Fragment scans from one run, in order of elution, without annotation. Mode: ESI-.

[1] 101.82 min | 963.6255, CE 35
647.168:10 649.773:8 673.193:10 683.632:64 701.645:10 711.641:85 714.943:10 782.378:18 819.242:100 820.974:11 835.655:11 885.873:21 899.046:9 904.739:17 905.782:15 920.690:43 922.041:9 943.782:9 946.870:24 947.734:23 948.428:33 949.860:87

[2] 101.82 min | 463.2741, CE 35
209.032:11 445.325:51 446.480:23 447.331:100 448.370:32

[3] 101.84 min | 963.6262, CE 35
393.073:14 419.952:44 431.264:24 456.823:26 465.518:21 495.824:21 550.108:25 605.317:14 700.040:19 863.855:30 903.857:55 935.896:24 942.864:36 944.084:76 944.927:100 945.711:20

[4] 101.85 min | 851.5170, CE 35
579.633:35 635.401:29 649.029:49 705.383:79 717.662:26 735.714:45 747.201:27 771.191:28 775.432:34 783.813:37 789.719:41 790.763:45 791.524:32 792.936:30 799.969:28 805.436:39 815.268:47 831.493:37 832.455:33 833.322:100 834.293:34 835.554:42

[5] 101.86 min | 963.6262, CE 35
662.426:10 683.154:9 683.866:12 684.766:17 699.341:23 700.858:42 711.483:31 713.413:14 714.185:10 733.503:10 742.926:9 819.591:100 861.767:31 867.548:11 890.602:29 891.355:9 897.437:20 905.281:13 907.968:12 930.848:9 947.186:22 950.654:27

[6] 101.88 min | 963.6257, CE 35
288.223:14 453.226:15 493.276:16 505.223:11 569.227:13 680.299:47 682.141:29 691.594:38 699.582:19 717.465:16 731.009:8 749.903:29 809.827:32 818.351:18 900.681:33 903.521:36 918.605:16 919.977:21 943.060:100 943.938:14 944.865:32 946.149:33

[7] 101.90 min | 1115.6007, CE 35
565.654:96 634.791:71 839.889:43 964.798:40 1054.711:75 1068.456:46 1071.024:84 1095.920:32 1096.854:100

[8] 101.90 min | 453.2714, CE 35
391.449:30 393.397:5 395.365:8 407.377:100 434.813:10 435.451:42

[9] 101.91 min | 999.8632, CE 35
463.854:4 499.438:11 513.296:11 535.764:4 577.163:5 605.521:14 685.600:18 746.989:17 774.807:7 808.905:5 812.051:6 855.611:12 899.956:6 907.354:7 911.743:7 952.281:10 983.607:100 984.504:80

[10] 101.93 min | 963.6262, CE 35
381.423:16 630.970:93 743.081:32 749.513:16 753.068:14 768.242:14 803.992:41 856.546:13 875.867:15 889.897:10 900.473:23 926.413:26 943.854:100 945.098:59 947.967:12

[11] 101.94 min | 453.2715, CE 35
391.382:40 395.419:11 407.332:100 408.946:11 435.469:55

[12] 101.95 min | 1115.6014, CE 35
473.343:23 576.506:32 578.523:24 707.246:40 786.428:71 845.984:79 849.638:27 857.664:33 863.726:29 911.545:46 938.999:30 943.634:23 974.872:83 997.589:33 999.338:53 1015.391:22 1028.345:48 1031.704:23 1068.532:34 1081.266:20 1095.643:31 1098.998:100

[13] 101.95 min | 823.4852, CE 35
251.215:21 289.294:41 307.333:18 525.238:22 543.050:15 620.840:11 632.613:10 662.725:10 737.555:8 759.521:9 761.586:11 762.585:13 763.430:10 765.874:8 777.198:100 779.097:12 786.630:18 787.789:16 795.715:9 804.858:41 805.610:23 806.442:10

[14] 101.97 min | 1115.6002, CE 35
409.272:33 467.714:12 581.472:21 681.116:25 741.062:30 761.597:98 855.415:23 899.378:96 907.699:68 943.072:46 981.286:43 987.809:100 1005.130:66 1029.761:21 1054.335:30 1072.652:59 1073.692:44 1087.043:38 1094.634:41 1097.270:36 1098.171:45

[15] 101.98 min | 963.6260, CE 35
531.058:26 565.552:39 592.479:40 683.816:20 690.005:33 711.722:22 727.606:22 750.855:77 762.962:25 764.102:20 775.960:52 833.646:49 845.949:66 848.257:97 906.549:43 920.161:100 928.409:60 943.894:33 944.971:27 945.680:43 949.735:94

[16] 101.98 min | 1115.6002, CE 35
519.767:15 534.368:9 648.095:19 688.742:8 704.177:9 785.430:12 786.692:26 790.466:15 844.744:19 856.556:24 862.924:7 865.506:29 878.892:25 944.925:6 1052.852:20 1056.094:32 1057.641:12 1071.996:6 1098.593:100 1099.341:9

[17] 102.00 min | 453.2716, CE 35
391.469:38 393.356:5 395.317:6 407.293:100 408.374:4 409.389:14 435.379:55

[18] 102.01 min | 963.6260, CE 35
389.095:16 542.938:13 549.444:53 579.602:81 699.715:20 711.684:20 718.521:22 821.724:49 848.714:35 862.439:42 903.307:40 904.139:100 905.154:61 906.510:32 912.810:38 944.000:59 947.304:14

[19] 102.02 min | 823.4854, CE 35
289.258:62 307.160:42 345.369:9 486.864:9 507.163:20 534.631:10 543.094:8 551.753:12 675.711:12 713.118:15 719.389:10 732.883:11 758.719:36 759.439:20 760.661:11 777.264:100 779.010:14 786.787:13 787.573:42 803.024:10 804.630:64 805.515:33

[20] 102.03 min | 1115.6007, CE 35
535.813:57 605.869:21 667.824:25 773.753:65 786.597:100 787.783:26 829.321:20 859.996:27 901.510:20 925.716:20 958.715:84 982.681:33 991.975:18 1014.337:20 1047.299:22 1054.016:38 1056.378:30 1069.388:67 1072.005:99 1096.425:83 1097.691:99 1098.820:67

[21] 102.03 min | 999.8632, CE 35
354.182:5 430.988:9 457.400:7 477.570:27 647.745:10 731.060:29 762.018:14 775.902:26 781.717:11 787.180:7 825.268:6 857.023:10 928.531:10 943.339:22 955.514:21 957.778:13 958.903:6 973.592:4 983.553:100 984.328:47 993.577:10

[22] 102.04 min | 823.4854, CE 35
251.091:16 279.296:14 289.250:36 290.228:27 544.339:10 550.215:10 603.045:10 646.184:17 703.996:14 743.869:27 760.056:39 762.838:10 764.106:54 778.095:100 778.892:12 786.582:33 787.635:26 788.653:49 793.575:14 805.216:49 805.876:40 806.634:21

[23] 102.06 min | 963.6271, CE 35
543.973:11 595.696:17 662.123:18 683.574:13 753.422:12 795.851:9 797.976:19 899.015:28 902.707:16 903.865:8 918.144:12 929.616:11 946.217:100 948.515:13

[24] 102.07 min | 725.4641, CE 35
267.315:5 285.317:8 311.355:6 413.250:4 431.386:16 463.111:5 579.453:100 593.023:13 613.212:6 639.320:4 640.955:35 644.644:4 664.628:5 666.751:5 680.997:6 689.492:5 690.731:6 705.078:7 706.076:8 706.693:14 707.636:20

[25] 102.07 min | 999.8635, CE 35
393.390:22 677.391:11 730.458:35 805.902:23 873.785:20 898.544:26 935.492:11 942.019:16 958.110:13 966.283:76 975.702:59 983.579:75 984.594:100

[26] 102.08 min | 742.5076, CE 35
412.270:100 505.272:12 506.366:8 724.636:6

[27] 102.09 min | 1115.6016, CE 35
392.231:36 412.328:26 661.493:100 693.484:41 762.464:30 786.659:85 788.530:27 811.227:20 826.838:19 885.541:24 912.508:26 943.083:58 959.949:17 1005.897:26 1029.362:53 1032.749:25 1058.580:95 1068.786:26 1081.211:19 1096.796:29 1098.743:22 1099.659:21

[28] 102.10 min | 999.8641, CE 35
718.711:7 748.339:5 938.360:7 955.898:5 981.635:100 982.652:76

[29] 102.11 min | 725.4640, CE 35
285.307:8 311.311:8 413.356:9 431.293:14 579.457:100 593.163:8 641.045:7 680.711:4 705.090:5 706.672:12 707.621:22

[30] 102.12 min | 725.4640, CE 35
267.306:6 285.102:11 311.348:7 413.318:14 431.322:16 579.444:100 580.511:35 707.532:31 708.491:8

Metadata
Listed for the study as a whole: Petroselinum crispum, blank sample
Instrument: LTQ-FT (Thermo Fisher Scientific)
This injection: organism: Petroselinum crispum; tissue: shoot; treatment: greenhouse grown, 34S labeled; cultivar: Paramount
Project: LC-MS analysis of parsley
